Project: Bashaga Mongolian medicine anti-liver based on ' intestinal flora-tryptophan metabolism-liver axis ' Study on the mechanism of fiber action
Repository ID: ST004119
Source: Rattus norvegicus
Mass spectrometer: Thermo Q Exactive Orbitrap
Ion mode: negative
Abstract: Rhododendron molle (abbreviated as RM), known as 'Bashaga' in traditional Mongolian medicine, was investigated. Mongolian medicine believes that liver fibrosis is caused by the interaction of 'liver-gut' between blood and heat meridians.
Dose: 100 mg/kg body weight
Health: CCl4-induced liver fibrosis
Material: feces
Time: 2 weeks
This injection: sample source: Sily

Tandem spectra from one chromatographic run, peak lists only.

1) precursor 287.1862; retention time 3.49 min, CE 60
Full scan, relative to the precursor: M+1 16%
mz <- c(80.9637, 79.9557, 287.1873, 97.0644, 124.0515, 71.0487, 69.0331, 123.0802, 95.0487, 98.0359, 97.0324, 120.9726, 89.9887)
intensity <- c(999, 340, 326, 319, 311, 196, 179, 174, 172, 93, 84, 83, 74)

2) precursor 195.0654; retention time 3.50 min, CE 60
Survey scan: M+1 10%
mz <- c(81.0331, 103.9188, 116.0491, 61.9869, 123.0439, 82.0363, 59.0122, 135.0436, 79.9557, 91.0535, 93.0329, 65.0017, 65.0381)
intensity <- c(999, 297, 86, 81, 79, 53, 47, 43, 40, 18, 17, 12, 11)

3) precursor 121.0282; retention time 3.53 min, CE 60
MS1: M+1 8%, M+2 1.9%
mz <- c(92.3439, 121.0280, 73.6074, 90.0824, 70.7197, 89.5225, 58.3177)
intensity <- c(999, 939, 454, 433, 407, 385, 384)

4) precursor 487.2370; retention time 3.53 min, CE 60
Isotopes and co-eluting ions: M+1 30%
mz <- c(80.9637, 79.9559, 61.9869, 212.0556, 323.9369, 244.2072, 284.0282, 73.0278, 78.0434, 127.8854)
intensity <- c(999, 90, 27, 15, 15, 14, 13, 12, 12, 12)

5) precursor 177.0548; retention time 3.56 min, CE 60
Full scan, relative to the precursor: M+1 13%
mz <- c(133.0643, 128.2511, 175.4050, 82.6029, 153.3050, 57.8631)
intensity <- c(999, 795, 735, 689, 639, 571)

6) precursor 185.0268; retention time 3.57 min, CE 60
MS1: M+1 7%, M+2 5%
mz <- c(79.9558, 121.0645, 185.0263, 119.0486, 80.9636)
intensity <- c(999, 146, 74, 15, 11)

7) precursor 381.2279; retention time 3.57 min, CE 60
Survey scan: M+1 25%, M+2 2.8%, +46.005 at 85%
mz <- c(79.9558, 61.9868, 80.9637, 348.1473, 266.7752, 120.8364, 111.0581, 57.0331)
intensity <- c(999, 707, 616, 210, 179, 176, 166, 165)

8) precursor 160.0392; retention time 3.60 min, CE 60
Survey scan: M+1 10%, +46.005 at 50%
mz <- c(160.0392, 131.0361, 158.0237, 110.9865, 132.0437, 104.0485, 116.0422, 68.9901)
intensity <- c(999, 547, 90, 86, 81, 81, 68, 67)

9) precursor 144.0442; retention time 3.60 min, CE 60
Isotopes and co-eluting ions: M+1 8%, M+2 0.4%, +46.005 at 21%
mz <- c(144.0442, 116.0491, 99.9242, 117.0523, 115.9192, 53.9636)
intensity <- c(999, 797, 30, 27, 14, 12)

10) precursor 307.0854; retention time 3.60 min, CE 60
mz <- c(79.9558, 80.9636, 96.9576, 53.9342, 190.1857, 242.8820, 52.9083)
intensity <- c(999, 847, 70, 47, 47, 47, 38)

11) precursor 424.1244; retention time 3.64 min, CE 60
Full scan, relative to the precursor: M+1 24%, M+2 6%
mz <- c(61.9869, 80.9637, 79.9558, 96.9586, 243.0428, 145.1920)
intensity <- c(999, 267, 141, 34, 18, 16)

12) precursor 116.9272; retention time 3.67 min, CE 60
mz <- c(99.9243, 116.9271, 100.9245, 92.3441)
intensity <- c(999, 175, 107, 10)

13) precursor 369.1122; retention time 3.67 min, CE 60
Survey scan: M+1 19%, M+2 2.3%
mz <- c(79.9558, 80.9635, 216.0285, 196.7800)
intensity <- c(999, 268, 65, 56)

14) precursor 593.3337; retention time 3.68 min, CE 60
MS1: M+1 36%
mz <- c(59.0124, 120.0805, 124.0751, 94.0648, 134.0964, 96.0804, 106.0647, 122.0964, 95.0359, 79.9558, 80.9635, 61.9868, 105.0571, 219.1496, 432.1560, 438.2021, 463.8216, 584.0224, 356.3481, 468.2086, 300.0412)
intensity <- c(999, 519, 304, 294, 249, 191, 168, 95, 90, 82, 82, 79, 69, 55, 46, 45, 43, 43, 41, 40, 38)

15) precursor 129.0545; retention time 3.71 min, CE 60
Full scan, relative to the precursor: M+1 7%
mz <- c(92.3440, 55.8367, 58.5732, 59.0988, 77.7266, 71.1596)
intensity <- c(999, 527, 490, 482, 460, 456)

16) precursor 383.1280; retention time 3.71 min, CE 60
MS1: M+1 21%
mz <- c(80.9636, 79.9558, 109.0518, 124.0753, 95.0362, 118.0648, 96.9584, 94.0646, 61.9870, 94.0282, 134.0963, 268.0362, 109.0156, 226.2259, 122.1317, 96.0802)
intensity <- c(999, 559, 149, 149, 107, 88, 35, 30, 28, 28, 26, 24, 23, 23, 23, 21)

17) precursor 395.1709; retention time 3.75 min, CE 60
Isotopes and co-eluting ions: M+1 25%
mz <- c(79.9558, 61.9868, 80.9636, 71.0123, 365.0227, 227.1415, 164.0008, 124.1567, 154.9547, 69.0333, 52.9883)
intensity <- c(999, 854, 426, 287, 220, 213, 206, 205, 182, 175, 163)

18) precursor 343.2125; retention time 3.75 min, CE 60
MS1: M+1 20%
mz <- c(79.9557, 80.9635, 57.0330, 221.0837, 121.8321, 311.2999, 105.0305, 59.0125, 55.9487)
intensity <- c(999, 897, 246, 231, 230, 228, 226, 188, 179)

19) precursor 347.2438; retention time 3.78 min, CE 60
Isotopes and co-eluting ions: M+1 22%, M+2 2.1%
mz <- c(79.9560, 80.9636, 61.9868, 96.9585, 123.0439, 135.0442, 59.0122, 134.0358, 93.0330, 122.0358, 95.0481, 121.0286, 57.0329)
intensity <- c(999, 827, 608, 544, 500, 479, 464, 204, 202, 157, 127, 115, 113)

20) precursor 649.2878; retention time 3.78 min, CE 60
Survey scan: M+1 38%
mz <- c(80.9635, 61.9867, 79.9556, 521.0438, 286.3434, 228.8132, 77.9083, 572.5891, 385.2458, 214.8324, 54.0363, 53.8980)
intensity <- c(999, 802, 769, 639, 483, 463, 444, 436, 423, 387, 335, 321)

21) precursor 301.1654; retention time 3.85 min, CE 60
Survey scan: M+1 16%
mz <- c(79.9558, 95.0488, 80.9637, 97.0644, 81.9516, 71.0488)
intensity <- c(999, 802, 661, 661, 184, 139)

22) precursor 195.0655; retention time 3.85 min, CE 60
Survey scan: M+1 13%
mz <- c(135.0438, 103.9188, 136.0521, 91.0537, 93.0331, 61.9868, 108.0201, 119.0483, 134.0352, 80.0562, 50.0628)
intensity <- c(999, 357, 166, 154, 77, 68, 56, 24, 18, 16, 12)

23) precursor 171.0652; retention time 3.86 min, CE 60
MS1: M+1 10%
mz <- c(61.9868, 124.8899, 122.5340, 89.4882, 155.3502, 84.4118, 147.2613)
intensity <- c(999, 554, 495, 493, 489, 429, 429)

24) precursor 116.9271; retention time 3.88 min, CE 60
mz <- c(99.9243, 116.9271, 100.9242, 92.3438)
intensity <- c(999, 150, 83, 35)

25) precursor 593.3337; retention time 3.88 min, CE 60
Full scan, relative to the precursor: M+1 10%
mz <- c(61.9868, 80.9635, 79.9557, 541.1110, 94.0650, 296.8438, 390.8148, 346.0243, 217.1143, 226.8537, 94.0492, 175.0267, 54.9305)
intensity <- c(999, 819, 737, 539, 519, 450, 444, 427, 405, 398, 376, 365, 353)

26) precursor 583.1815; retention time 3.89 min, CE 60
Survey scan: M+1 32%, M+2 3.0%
mz <- c(61.9867, 96.9584, 79.9557, 59.0123, 80.9636, 135.0436, 354.9931, 173.1460, 227.0696, 122.0356)
intensity <- c(999, 967, 419, 360, 326, 321, 272, 272, 238, 194)

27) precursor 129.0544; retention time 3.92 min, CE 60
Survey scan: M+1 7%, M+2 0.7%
mz <- c(92.3448, 92.3399, 79.5387, 98.2121, 51.3948, 65.5563)
intensity <- c(999, 746, 541, 468, 401, 367)

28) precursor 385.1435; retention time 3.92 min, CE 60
mz <- c(80.9637, 79.9558, 224.0468, 134.0962, 87.8713, 158.0359, 251.0332, 223.0401, 57.0332, 143.8511, 95.0508, 85.0175, 56.0633)
intensity <- c(999, 453, 78, 64, 53, 51, 50, 49, 47, 46, 45, 43, 39)

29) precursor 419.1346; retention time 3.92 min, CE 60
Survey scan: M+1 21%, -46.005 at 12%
mz <- c(108.0202, 79.9557, 162.0311, 96.9585, 80.9636, 123.0073, 150.0305, 109.0281, 149.0231, 121.0283, 95.0124, 61.9867, 123.0438, 142.1837, 161.0233, 344.0556, 59.0124, 57.0540)
intensity <- c(999, 902, 718, 568, 513, 417, 238, 232, 179, 177, 168, 131, 130, 113, 110, 105, 102, 84)

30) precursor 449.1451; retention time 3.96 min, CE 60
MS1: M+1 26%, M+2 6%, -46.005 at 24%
mz <- c(61.9870, 80.9635, 79.9559, 123.0077, 149.0233, 177.0180, 96.9587, 95.0487, 138.0301, 191.8739, 175.7827, 65.9467)
intensity <- c(999, 702, 665, 325, 315, 305, 277, 247, 169, 155, 152, 129)

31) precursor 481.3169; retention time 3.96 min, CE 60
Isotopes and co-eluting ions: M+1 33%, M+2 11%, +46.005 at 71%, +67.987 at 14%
mz <- c(61.9869, 79.9556, 80.9637, 107.0490, 57.0330, 96.9586, 82.0990, 311.7074)
intensity <- c(999, 366, 297, 93, 85, 76, 61, 57)

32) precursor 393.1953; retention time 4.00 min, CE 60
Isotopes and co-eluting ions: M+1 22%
mz <- c(79.9558, 80.9636, 61.9868, 57.0329, 309.6675, 244.9853, 63.9605)
intensity <- c(999, 119, 25, 12, 12, 12, 11)

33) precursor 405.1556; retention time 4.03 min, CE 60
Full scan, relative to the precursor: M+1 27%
mz <- c(135.0441, 59.0123, 80.9634, 61.9868, 121.0279, 79.9557, 108.0198, 96.9585, 156.1741, 144.8387, 233.1274)
intensity <- c(999, 954, 927, 814, 721, 551, 346, 313, 165, 143, 133)

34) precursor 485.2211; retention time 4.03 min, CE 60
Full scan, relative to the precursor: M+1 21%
mz <- c(79.9559, 61.9868, 80.9636, 96.9585, 95.9508, 270.1880, 56.9784)
intensity <- c(999, 253, 204, 157, 33, 29, 23)

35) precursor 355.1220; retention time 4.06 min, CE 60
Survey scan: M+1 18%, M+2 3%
mz <- c(79.9559, 80.9635, 61.9869, 63.9609)
intensity <- c(999, 49, 14, 13)

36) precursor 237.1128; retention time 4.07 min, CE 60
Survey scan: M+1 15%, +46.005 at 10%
mz <- c(79.9559, 108.0439, 81.0331, 134.9471)
intensity <- c(999, 678, 672, 554)

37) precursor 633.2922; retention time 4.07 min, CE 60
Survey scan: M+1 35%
mz <- c(61.9869, 254.0754, 61.9896, 627.6445, 606.0261, 384.7046, 79.9558, 64.0317, 144.0440)
intensity <- c(999, 157, 137, 121, 121, 112, 102, 95, 93)

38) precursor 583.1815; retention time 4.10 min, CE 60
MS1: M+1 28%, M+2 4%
mz <- c(61.9869, 96.9587, 135.0440, 59.0123, 79.9558, 251.0713, 268.0732, 147.0437, 119.0486, 121.0279, 108.0203, 223.0736, 239.0701, 113.9608, 505.6631, 431.6975, 538.5701, 267.0106, 152.9260, 121.8979, 411.3343)
intensity <- c(999, 702, 466, 392, 341, 314, 155, 154, 151, 147, 122, 107, 95, 92, 91, 90, 89, 88, 83, 83, 77)

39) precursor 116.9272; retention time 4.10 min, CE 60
mz <- c(99.9243, 116.9272, 100.9243, 92.3438)
intensity <- c(999, 147, 74, 21)

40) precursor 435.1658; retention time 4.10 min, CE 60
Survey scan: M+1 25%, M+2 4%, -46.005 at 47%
mz <- c(150.0311, 59.0124, 123.0075, 165.0549, 123.0441, 151.0386, 79.9558, 61.9868, 121.0282, 149.0233, 80.9638, 95.0122, 134.0365, 329.3934, 215.7730, 91.9736, 59.9492)
intensity <- c(999, 547, 321, 303, 297, 257, 178, 177, 95, 76, 64, 57, 51, 44, 42, 36, 36)

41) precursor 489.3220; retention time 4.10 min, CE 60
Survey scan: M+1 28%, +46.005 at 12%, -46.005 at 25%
mz <- c(61.9869, 79.9557, 96.9581, 459.1943, 80.9636, 427.8600, 77.9249)
intensity <- c(999, 541, 539, 339, 337, 320, 309)

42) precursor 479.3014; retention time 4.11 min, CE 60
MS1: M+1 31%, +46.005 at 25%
mz <- c(61.9868, 79.9557, 78.9575, 296.6896, 79.9156, 65.9345, 52.9240)
intensity <- c(999, 603, 366, 177, 127, 127, 117)

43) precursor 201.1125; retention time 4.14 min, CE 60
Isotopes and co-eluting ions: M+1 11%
mz <- c(139.1112, 92.3438, 153.2648, 71.5989, 114.9982)
intensity <- c(999, 950, 558, 498, 473)

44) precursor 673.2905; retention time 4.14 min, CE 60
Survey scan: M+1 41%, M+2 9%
mz <- c(80.9637, 79.9559, 93.9714, 424.5068, 121.9927, 384.2169, 51.9226)
intensity <- c(999, 474, 65, 16, 16, 15, 11)

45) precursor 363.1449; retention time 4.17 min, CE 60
mz <- c(79.9558, 72.9915, 109.0645, 80.9637, 99.9248, 245.1553, 61.9867, 68.0718)
intensity <- c(999, 838, 780, 636, 635, 581, 509, 458)

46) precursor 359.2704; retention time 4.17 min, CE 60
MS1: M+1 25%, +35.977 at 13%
mz <- c(79.9555, 95.0487, 93.0331, 139.1626, 147.1407, 127.0459, 110.9469, 53.0100)
intensity <- c(999, 959, 843, 526, 517, 465, 442, 441)

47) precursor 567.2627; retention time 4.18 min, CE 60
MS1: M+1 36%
mz <- c(96.9586, 79.9559, 61.9868, 80.9636, 95.9511, 344.1786, 189.1233, 521.0267, 359.6741, 402.2704, 54.0680, 277.9973)
intensity <- c(999, 524, 230, 95, 75, 48, 44, 44, 44, 44, 38, 38)

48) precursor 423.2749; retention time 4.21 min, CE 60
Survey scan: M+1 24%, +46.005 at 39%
mz <- c(61.9867, 80.9636, 59.0124, 96.9586, 95.0488, 57.0330, 328.9131, 69.0331, 79.9562, 73.0876, 71.9268)
intensity <- c(999, 933, 459, 319, 283, 252, 236, 233, 221, 217, 204)

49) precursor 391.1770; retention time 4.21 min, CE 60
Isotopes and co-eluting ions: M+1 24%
mz <- c(109.0282, 79.9558, 80.9636, 137.0230, 81.0327, 145.0281, 145.9115, 234.8960)
intensity <- c(999, 717, 503, 494, 87, 67, 57, 57)

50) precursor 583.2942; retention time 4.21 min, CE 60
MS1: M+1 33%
mz <- c(96.9587, 61.9870, 79.9559, 80.9638, 59.0125, 271.8903, 58.0832)
intensity <- c(999, 377, 353, 107, 69, 58, 48)

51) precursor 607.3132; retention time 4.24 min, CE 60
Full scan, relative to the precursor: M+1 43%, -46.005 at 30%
mz <- c(61.9868, 136.0757, 224.1102, 80.9634, 574.2562, 95.0359, 126.9670, 90.1190, 146.8486, 90.1086)
intensity <- c(999, 518, 279, 249, 244, 228, 223, 221, 213, 193)

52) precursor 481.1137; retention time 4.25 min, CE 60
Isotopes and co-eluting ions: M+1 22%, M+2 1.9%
mz <- c(61.9868, 57.0331, 79.9558, 65.0017, 83.0122, 96.9587, 80.9638, 107.0122, 63.0225, 93.0331, 125.0232, 147.0442, 407.8196)
intensity <- c(999, 987, 733, 631, 305, 288, 271, 202, 201, 195, 193, 158, 140)

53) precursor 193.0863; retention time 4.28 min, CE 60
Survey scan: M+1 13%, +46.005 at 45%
mz <- c(101.9234, 61.9869, 92.3405, 126.2340, 153.6407, 76.5240, 79.8900, 91.6887, 63.3911)
intensity <- c(999, 448, 158, 111, 108, 104, 103, 101, 89)

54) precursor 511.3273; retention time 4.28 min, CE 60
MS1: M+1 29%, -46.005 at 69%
mz <- c(79.9559, 80.9637, 96.9586, 61.9867, 225.9631, 82.0762, 95.0281, 70.8865)
intensity <- c(999, 797, 610, 571, 162, 150, 135, 127)

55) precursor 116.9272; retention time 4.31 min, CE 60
mz <- c(99.9243, 116.9271, 100.9243, 92.3416)
intensity <- c(999, 148, 96, 48)

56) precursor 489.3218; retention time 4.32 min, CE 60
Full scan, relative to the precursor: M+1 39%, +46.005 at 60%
mz <- c(61.9870, 96.9588, 83.0487, 137.0589, 79.9558, 70.9623)
intensity <- c(999, 955, 662, 619, 600, 467)

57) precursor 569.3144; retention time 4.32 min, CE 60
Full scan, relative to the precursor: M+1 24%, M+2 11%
mz <- c(96.9585, 61.9869, 79.9560, 95.9509, 165.1828, 319.3160, 80.9636)
intensity <- c(999, 322, 288, 273, 42, 40, 39)

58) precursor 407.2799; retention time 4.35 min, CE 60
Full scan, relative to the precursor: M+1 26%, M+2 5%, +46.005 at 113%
mz <- c(80.9637, 79.9558, 61.9868, 96.9585, 407.2791, 59.0124, 304.0799, 277.2345, 199.8016, 73.9337, 67.0249, 72.9832)
intensity <- c(999, 854, 586, 286, 231, 124, 124, 113, 112, 108, 102, 100)

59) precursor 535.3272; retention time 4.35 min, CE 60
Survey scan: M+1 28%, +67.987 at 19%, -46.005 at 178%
mz <- c(61.9870, 489.3257, 228.9153, 79.9557, 227.1645, 152.0369)
intensity <- c(999, 370, 347, 304, 300, 296)

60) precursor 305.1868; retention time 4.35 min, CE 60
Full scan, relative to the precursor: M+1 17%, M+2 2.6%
mz <- c(59.0123, 79.9559, 66.9147, 244.9633, 184.9491, 101.8656, 106.8746, 70.0785)
intensity <- c(999, 179, 115, 114, 113, 107, 104, 99)
